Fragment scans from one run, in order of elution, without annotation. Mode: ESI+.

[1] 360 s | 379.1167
82.9494 6
105.0245 16
118.0638 14
163.0758 100
164.0862 16
165.0757 8
187.1531 9
217.0978 7
224.0461 5
227.1240 7
234.1157 8
279.1623 6
317.1990 12
319.2252 12
339.2126 10
343.2100 19
343.2639 9
360.2470 14
362.2685 11
377.0936 5
377.1844 7
377.2300 17

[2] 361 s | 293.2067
109.0533 5
149.1244 2
153.1023 7
165.0851 14
179.0938 7
182.1625 10
183.0957 10
189.0394 9
193.1508 6
231.1972 11
235.1227 9
246.1605 6
271.0616 6
275.1889 7
277.1908 13
277.2173 16
291.1545 15
291.1855 5
291.2150 4
293.2099 100

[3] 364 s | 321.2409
97.1010 11
164.0481 9
179.0967 3
181.0979 8
246.2220 9
321.2380 100

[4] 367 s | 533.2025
105.0334 31
149.0472 8
149.0573 8
160.9889 17
163.0730 100
164.0795 9
197.0132 10
221.1266 8
319.0488 10
362.1237 49
363.1168 12
381.1063 11
399.1009 26
400.0966 7
400.1248 6
503.1368 61
504.1423 25
505.1385 6
507.1365 7
521.1056 7
521.1501 17
531.3446 16

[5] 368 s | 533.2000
105.0332 40
106.0360 9
149.0539 6
160.9815 14
163.0453 8
163.0746 96
179.0053 9
221.1223 6
249.2499 6
301.0710 5
301.1113 9
319.0532 12
351.1304 7
362.1286 100
363.1276 20
381.0964 12
399.1092 42
400.1075 6
503.1357 74
504.1360 38
521.1467 14
522.1190 6

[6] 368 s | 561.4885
95.0869 2
131.0700 2
133.0876 4
177.1132 4
203.1782 3
247.2034 4
291.2411 3
293.2505 3
307.2586 5
315.2302 2
321.2555 3
391.3543 4
405.3665 3
431.3483 3
435.3442 3
449.3715 3
463.3773 3
543.4512 4
543.4776 7
545.4755 2
559.3522 2
561.4868 100

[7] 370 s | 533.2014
89.0615 34
105.0335 55
117.0876 44
121.0650 54
133.0890 43
163.0757 67
165.0617 30
165.0878 30
177.0930 36
221.1380 51
233.0757 50
247.1910 34
254.1238 28
327.2042 30
362.1317 100
372.3024 38
399.1106 33
503.1329 62
521.1364 50
530.7631 27
531.3239 58
531.3602 62

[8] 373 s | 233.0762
232.0719 4
233.0245 12
233.0690 100

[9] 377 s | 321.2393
89.0419 8
151.0440 12
151.1018 16
165.0938 10
195.1276 4
225.1848 7
259.2043 10
260.0949 7
269.0564 5
275.1547 8
276.1533 4
281.2230 7
292.1909 5
303.2265 8
319.1745 25
319.2223 70
319.2746 8
321.2379 100

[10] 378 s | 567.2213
93.0676 2
119.0715 2
133.0841 2
283.1807 1
291.1867 1
321.2345 2
338.2502 1
347.1106 12
348.0820 1
349.1773 2
364.1775 1
367.7706 2
445.1625 6
446.1630 3
451.1540 2
535.3610 2
547.2793 1
564.4055 3
565.2146 2
565.2894 2
565.3616 4
567.2165 100

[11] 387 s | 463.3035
95.0887 4
97.1036 6
111.1149 11
177.1138 7
181.1896 5
183.2094 4
186.1409 4
221.1422 6
228.2447 4
283.1758 8
284.1769 6
303.1636 9
353.1951 7
353.2235 4
371.1893 6
371.2202 4
373.2300 5
377.2079 7
415.3502 4
461.2592 4
461.3624 6
463.3034 100

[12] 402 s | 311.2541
107.0766 4
135.0748 4
168.1501 4
169.1037 4
192.1437 3
193.1207 6
195.1535 4
196.1032 6
197.1257 5
197.1528 28
223.1379 5
248.2625 4
273.2557 4
275.1638 4
277.1847 3
287.1185 5
291.2693 4
292.2679 4
293.2382 4
294.2602 5
309.1791 4
311.2548 100

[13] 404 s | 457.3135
124.1200 2
133.1005 3
138.0903 3
151.1433 2
152.1199 2
156.0722 2
157.0952 2
176.1511 3
181.0791 2
193.1222 2
205.0803 2
217.0969 2
221.1918 2
275.0317 3
304.2605 2
368.3681 2
399.2332 2
399.3026 3
439.3246 3
455.3330 2
455.3697 3
457.3118 100

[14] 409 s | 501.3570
99.0758 61
135.1085 89
144.0689 81
159.1171 62
173.1181 76
173.1325 57
185.0956 56
193.1061 57
216.0892 56
232.0842 61
241.1380 80
243.1263 76
245.0840 67
273.2585 67
285.2314 83
299.2556 66
309.2060 69
386.0105 70
443.3338 100
485.3485 90
499.3295 67
499.3522 69

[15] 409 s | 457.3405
131.0859 2
154.0766 1
161.1154 2
163.0758 1
167.1044 1
248.2415 1
255.2136 1
257.1649 1
269.1513 1
300.1912 1
317.2228 1
399.2862 2
421.2213 1
437.3446 1
438.3567 5
439.3489 1
440.3357 1
441.3297 2
454.3605 1
455.2892 1
455.3389 4
457.3450 100

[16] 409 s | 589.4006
125.1286 9
131.0602 9
137.1352 9
174.1189 9
194.1049 10
201.1652 10
239.1820 8
245.0873 9
275.1064 10
293.2346 9
301.0894 11
409.3011 27
409.3454 100
410.2671 10
410.3429 26
413.3835 8
427.3397 18
531.3917 10
532.3954 10
586.4806 8
587.3649 23
587.4079 30

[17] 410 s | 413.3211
95.0885 2
121.0581 2
123.1183 2
134.0882 2
137.1371 2
139.1466 2
151.1515 2
159.1143 3
160.1161 2
161.1214 3
196.9500 2
231.0910 2
231.1736 2
252.1833 2
271.2078 2
395.3212 2
395.3556 1
397.2968 2
411.2893 2
411.3248 3
411.3614 2
413.3230 100

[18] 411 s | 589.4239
143.0721 2
163.0772 2
169.1159 1
178.9961 2
187.1046 2
217.0443 2
252.1781 2
311.2605 2
326.1776 2
337.1150 2
347.2236 2
373.2298 2
409.3434 9
410.3532 2
411.2853 2
411.3679 2
496.2563 2
531.3667 2
586.3698 2
586.4565 2
587.3972 8
589.4244 100

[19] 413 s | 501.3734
95.0818 2
149.0657 2
150.0638 2
161.0970 2
173.0966 3
175.1334 3
178.0633 2
193.0925 2
231.1241 2
243.1796 2
261.1126 1
309.1320 2
355.3179 2
393.3416 1
414.2796 2
468.2157 2
468.3172 2
498.3933 2
499.0483 2
499.3066 3
499.3496 4
501.3724 100

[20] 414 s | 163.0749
105.0361 23
163.0738 100

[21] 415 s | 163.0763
105.0313 47
163.0747 100

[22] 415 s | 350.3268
90.0573 7
99.1192 9
107.0644 11
133.0791 6
137.0982 8
140.0818 5
150.9859 6
151.0916 35
164.1578 7
167.1086 6
225.1679 7
236.1603 5
289.2662 11
290.2612 6
303.1550 5
307.2489 5
333.2353 7
333.3052 100
334.2885 20
348.2729 10
348.3211 7

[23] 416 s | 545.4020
135.1126 1
189.1708 1
201.1646 1
233.0438 2
233.0778 2
275.1982 1
299.2446 1
337.0539 2
337.1043 13
338.1123 2
339.1122 2
348.2106 1
361.2856 1
412.3134 1
455.1682 1
469.3339 1
525.4221 2
542.4530 1
543.3056 2
543.3707 2
543.5077 1
545.4019 100

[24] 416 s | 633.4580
143.0595 2
178.1236 2
181.0898 2
261.1096 2
269.1778 2
319.1334 2
337.1033 7
338.1103 3
345.2340 2
347.2549 4
374.1799 2
399.2507 2
413.2132 2
443.3175 2
449.3076 2
630.2111 5
630.3623 4
630.4964 2
631.2219 4
631.3513 4
631.4068 13
633.4519 100

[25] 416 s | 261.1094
119.0841 5
261.1121 100

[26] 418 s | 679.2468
337.1008 63
338.1015 9
365.1358 100
366.1394 29
677.3773 8
677.4797 83

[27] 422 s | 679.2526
337.1021 40
338.1066 7
365.1331 100
366.1354 23
677.4750 39

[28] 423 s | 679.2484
337.1008 48
338.1059 13
365.1353 100
366.1341 18
677.4744 22

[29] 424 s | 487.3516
83.0703 32
145.1018 38
153.0759 32
157.0823 29
159.1121 35
173.1025 31
181.0930 34
191.1062 28
191.1793 36
193.1218 32
213.1027 27
231.2136 34
247.1393 35
261.1491 34
262.1692 28
267.2108 32
283.2106 48
315.1526 34
327.2495 36
405.3217 32
485.2789 39
485.3527 100

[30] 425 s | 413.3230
95.0827 1
105.0717 2
135.1227 2
161.0867 2
171.1009 2
173.0993 2
175.1080 3
176.1068 2
207.1965 2
215.1743 2
247.2122 2
289.1314 2
293.9234 1
297.2712 1
380.3570 1
393.3472 2
394.3184 1
394.3634 2
397.3054 1
411.3102 6
411.3672 13
413.3231 100

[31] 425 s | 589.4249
87.0416 3
105.0632 4
239.0905 4
261.1149 4
302.1180 3
304.1724 4
306.2177 3
337.1011 4
393.3487 8
395.4019 3
411.3633 7
413.3959 4
427.3610 4
430.3184 4
462.2747 3
582.3743 4
586.3738 3
586.4304 5
587.3000 3
587.3663 3
587.3961 5
589.4225 100

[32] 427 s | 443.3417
145.1025 5
158.1094 3
171.1212 3
173.0938 4
187.9268 3
197.1254 5
223.1484 4
233.0645 4
233.0853 5
287.1876 3
295.2298 3
315.1017 3
315.2739 3
325.2639 4
341.3181 4
359.3372 3
407.2547 7
425.3081 5
427.3006 3
427.3445 5
441.3282 8
443.3463 100

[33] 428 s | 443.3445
173.0883 4
182.1094 4
201.1238 4
211.1403 4
211.1554 5
219.0836 5
233.0159 4
233.0770 7
234.1893 4
235.1706 4
242.1169 4
243.2020 4
249.1686 3
289.1023 4
301.2911 5
325.2542 4
401.3885 4
407.3519 4
426.3525 4
427.3498 5
441.3215 10
443.3424 100

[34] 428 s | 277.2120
107.0762 100
138.0493 70
147.0689 95
233.0344 70
258.1891 93
259.1622 79

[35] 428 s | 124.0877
123.0944 13
124.0865 100

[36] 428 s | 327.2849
95.0697 20
95.0899 29
111.1138 22
125.1231 23
157.1016 14
225.1500 22
241.2620 16
243.2095 22
246.2328 19
267.2184 16
272.2310 22
273.2311 16
277.2005 12
281.2830 16
303.2271 16
325.1811 40
325.2159 30
325.2665 100
325.7690 6

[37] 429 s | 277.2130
160.0701 16
277.2118 100

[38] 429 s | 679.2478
337.0416 4
337.1018 52
338.1052 13
339.1064 5
365.1332 100
366.1418 34
676.5017 5
677.4429 12

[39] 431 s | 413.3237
119.0843 6
122.1092 5
125.1043 6
137.0933 5
162.1368 6
163.1478 4
167.0839 8
175.1481 5
183.1376 5
213.1536 5
221.1640 5
263.2152 4
265.1579 4
287.1662 5
295.2326 4
299.2654 6
373.2473 5
379.3327 6
395.2471 5
397.3380 8
411.3593 31
413.3187 100

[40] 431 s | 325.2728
151.1115 68
177.0779 69
197.1583 66
197.1860 79
245.2298 100
255.0133 79
269.1191 53
272.0581 62
283.2573 57
291.2581 72
309.2741 57
323.1731 59

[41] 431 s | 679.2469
337.0503 5
337.1013 56
338.1028 12
365.1349 100
366.1358 21
677.3582 7
677.4759 68

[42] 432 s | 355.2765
131.0924 19
173.1291 25
175.1336 27
183.1690 19
230.0318 30
231.1912 27
265.2140 32
313.3004 31
314.2894 28
317.2294 51
324.2476 24
331.2952 100
332.2990 23
336.3018 38
337.1002 29
338.3296 46
339.2895 22
353.2150 21
353.2444 27
353.2900 49
353.3236 26
353.3642 27

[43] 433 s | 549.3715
86.0235 3
93.0689 3
203.1394 3
204.0069 3
233.0666 4
233.0867 3
267.1276 3
337.0561 4
337.1044 32
338.1074 15
349.2217 3
390.3159 3
421.2099 2
507.2346 3
509.3228 3
528.3365 2
530.3873 3
546.3219 3
546.3438 4
546.3762 4
547.3625 7
549.3789 100

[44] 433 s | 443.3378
83.0831 8
95.0774 6
154.1279 7
157.1053 6
191.0840 6
203.1498 7
203.1691 7
208.1715 7
229.2013 8
233.0759 14
239.1760 11
253.2627 6
271.2041 8
285.1678 8
305.1785 7
381.2946 7
405.3224 7
409.3474 10
425.3463 16
441.2686 7
441.3246 18
443.3371 100

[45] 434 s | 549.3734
223.0867 3
233.0556 3
233.0830 4
234.0630 4
234.0868 4
251.1114 4
293.2040 4
337.1043 30
338.0918 4
339.0922 4
371.1624 3
372.1919 4
377.1924 4
381.1834 4
395.3523 3
411.1956 3
421.1786 5
511.2952 3
546.4047 9
547.3205 9
547.3609 5
549.3754 100

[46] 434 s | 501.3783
109.0604 63
187.0579 55
199.0953 54
229.1570 46
251.1350 54
252.2419 46
261.1216 69
311.2581 51
355.2817 49
364.2314 59
383.2989 52
439.3110 56
455.2809 54
457.3147 61
458.3692 62
460.3043 47
481.8056 47
483.3164 100
484.2492 63
485.3187 74
499.3066 78
499.3584 73

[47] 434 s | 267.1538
119.0833 11
121.1041 20
175.1525 19
189.1224 15
249.1508 16
250.1478 26
259.7863 7
265.1161 22
267.1525 100

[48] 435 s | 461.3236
87.0474 4
163.1418 3
171.1228 4
194.1312 4
201.1639 3
207.2040 3
217.1213 3
233.7983 3
267.1930 4
369.2901 3
422.3234 3
423.3105 3
423.3732 3
425.3435 6
427.3636 3
441.3352 3
445.3622 5
458.3364 4
459.2717 4
459.3155 7
459.3429 5
461.3235 100

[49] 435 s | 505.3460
87.0299 4
101.0651 4
127.0749 3
135.1014 3
155.0662 4
163.0875 3
193.1405 4
203.1773 3
212.1356 3
244.1203 3
293.1168 3
323.1738 3
337.1546 3
345.2263 3
428.3560 3
457.3433 3
459.3720 3
502.2945 3
502.3627 6
503.3019 7
503.3464 7
505.3460 100

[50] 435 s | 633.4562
105.0596 4
115.0616 3
185.0941 4
191.9933 3
251.0860 3
253.2145 3
265.1432 3
281.1927 3
291.1559 3
304.1356 4
331.1744 4
333.2111 4
337.1059 11
338.1070 4
365.1367 6
562.3795 3
617.4282 4
630.4111 4
631.2942 4
631.3422 4
631.4238 37
633.4510 100

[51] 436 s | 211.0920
105.0398 6
149.0588 100
150.0694 11

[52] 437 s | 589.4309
95.0821 6
195.1046 6
261.1100 10
271.2064 11
279.2337 8
295.2263 6
297.2338 5
317.1200 8
317.1635 15
321.1583 7
337.1093 6
393.3469 12
397.2443 6
411.3644 52
412.3647 23
429.3728 6
465.2490 6
551.4128 10
573.4305 6
586.4072 6
587.3636 7
589.4288 100

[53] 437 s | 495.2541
103.0793 13
133.0874 18
165.0860 12
178.1154 17
183.1021 16
214.1562 13
239.1237 13
263.2047 13
275.2644 13
385.1474 21
429.3380 23
430.3415 13
439.2000 24
441.2154 12
442.2013 17
457.3307 23
479.3638 21
479.4018 49
480.3833 22
493.3000 42
493.3663 28
495.2582 100

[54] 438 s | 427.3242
122.0442 32
135.1209 57
173.1082 42
177.1557 37
205.1891 35
207.1756 31
243.1686 43
267.1633 30
268.1894 30
281.2480 35
282.2077 37
287.1866 37
299.2611 41
315.2328 30
340.2777 37
358.2854 31
381.3148 100
411.2806 31
411.3410 38
425.1817 33
425.2725 36
425.3469 81

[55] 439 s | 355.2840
107.0841 16
137.1301 14
148.0809 17
175.0999 14
178.0075 12
183.1374 17
215.1413 14
243.0725 12
255.1261 11
265.2355 39
289.2111 16
299.1798 15
331.2977 16
331.3223 15
333.2859 15
336.3156 18
340.2031 20
353.0488 14
353.2050 15
353.2304 20
353.2767 11
355.2800 100

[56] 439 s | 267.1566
205.1955 11
239.1541 13
249.1467 19
265.1182 7
267.1550 100

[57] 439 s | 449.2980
157.0528 38
161.1392 40
189.1326 39
239.1563 56
243.1803 34
247.1253 86
261.1401 58
271.1102 38
287.1236 33
288.1339 41
301.2315 38
405.3318 46
413.3582 34
429.1153 37
429.3088 100
430.3069 38
431.3505 55
433.3054 54
435.3660 79
446.3067 38
447.2643 51
447.3210 97

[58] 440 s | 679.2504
337.1022 43
338.1066 11
365.1349 100
366.1343 18
677.4285 5

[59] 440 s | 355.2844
93.0716 39
97.0644 54
177.1576 49
202.2252 32
230.1517 66
234.2223 54
266.2458 46
277.2145 57
281.3048 22
283.1567 37
293.1602 39
293.1953 46
313.3036 81
314.3057 49
319.3049 67
331.2507 100
331.3046 98
332.3140 44
335.3008 83
337.2534 33
353.2784 45
353.2982 68

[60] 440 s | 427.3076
135.1166 6
180.9846 8
197.1903 6
204.1469 6
206.1528 7
213.1517 6
218.1649 6
253.1846 6
265.2025 6
311.2342 7
356.2525 7
381.3261 7
393.3210 8
394.3365 6
407.2243 6
409.3184 8
411.3026 6
411.3504 10
411.3759 8
425.3455 6
425.3851 6
427.3089 100

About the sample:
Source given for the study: environmental samples
Acquired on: maXis
Study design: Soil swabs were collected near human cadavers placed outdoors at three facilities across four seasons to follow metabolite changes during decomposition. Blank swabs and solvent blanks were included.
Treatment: cadaver decomposition
Material: soil swab near human cadaver
Method: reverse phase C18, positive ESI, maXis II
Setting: semi-arid steppe facility
Data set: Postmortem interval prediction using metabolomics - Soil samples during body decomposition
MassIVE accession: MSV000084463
